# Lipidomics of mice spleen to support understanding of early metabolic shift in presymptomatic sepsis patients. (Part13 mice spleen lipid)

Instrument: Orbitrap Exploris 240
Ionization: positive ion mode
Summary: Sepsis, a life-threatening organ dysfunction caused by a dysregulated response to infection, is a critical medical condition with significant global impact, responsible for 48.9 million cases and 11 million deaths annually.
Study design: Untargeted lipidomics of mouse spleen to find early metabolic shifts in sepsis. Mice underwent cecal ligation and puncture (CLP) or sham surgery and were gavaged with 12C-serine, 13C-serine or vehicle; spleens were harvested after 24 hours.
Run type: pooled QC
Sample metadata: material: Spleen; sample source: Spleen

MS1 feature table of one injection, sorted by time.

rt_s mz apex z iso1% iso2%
266 745.153 2.3e6 - - -
266 746.154 1.9e6 - - -
266 747.153 1.5e6 1 52 23
266 785.147 1.1e6 1 76 58
266 801.120 7.8e5 1 61 64
266 577.126 6.5e5 1 53 -
266 632.224 6.1e5 1 65 -
266 496.473 5.7e5 1 32 -
267 758.276 6.2e6 1 68 52
267 788.544 2.8e6 1 41 11
267 771.517 9.1e5 1 46 -
267 337.274 5.4e5 - - -
268 656.190 7.4e5 1 64 -
269 972.164 5.0e6 1 86 71
269 535.170 2.3e6 1 44 36
269 239.095 2.2e6 - - -
269 1029.227 1.8e6 1 96 40
269 1028.227 1.7e6 - - -
269 223.067 8.4e5 - - -
269 223.059 5.1e5 - - -
269 375.096 4.8e5 - - -
269 580.228 3.2e6 1 50 37
269 422.399 2.1e6 1 30 -
269 221.084 1.9e6 - - -
269 926.249 1.1e6 1 79 69
270 431.068 2.2e6 1 35 23
270 573.125 5.5e5 - - -
271 507.084 5.8e5 - - -
271 822.482 5.8e6 1 55 21
271 505.086 1.6e6 - - -
271 857.615 8.4e5 1 47 -
272 829.584 2.3e6 1 61 14
272 843.601 8.8e5 1 61 -
272 672.130 5.7e5 - - -
273 714.249 2.0e6 1 69 44
273 824.606 5.1e5 - - -
273 376.313 3.7e6 2 50 -
273 836.200 2.9e6 - - -
273 634.092 9.5e5 - - -
273 412.305 4.9e5 - - -
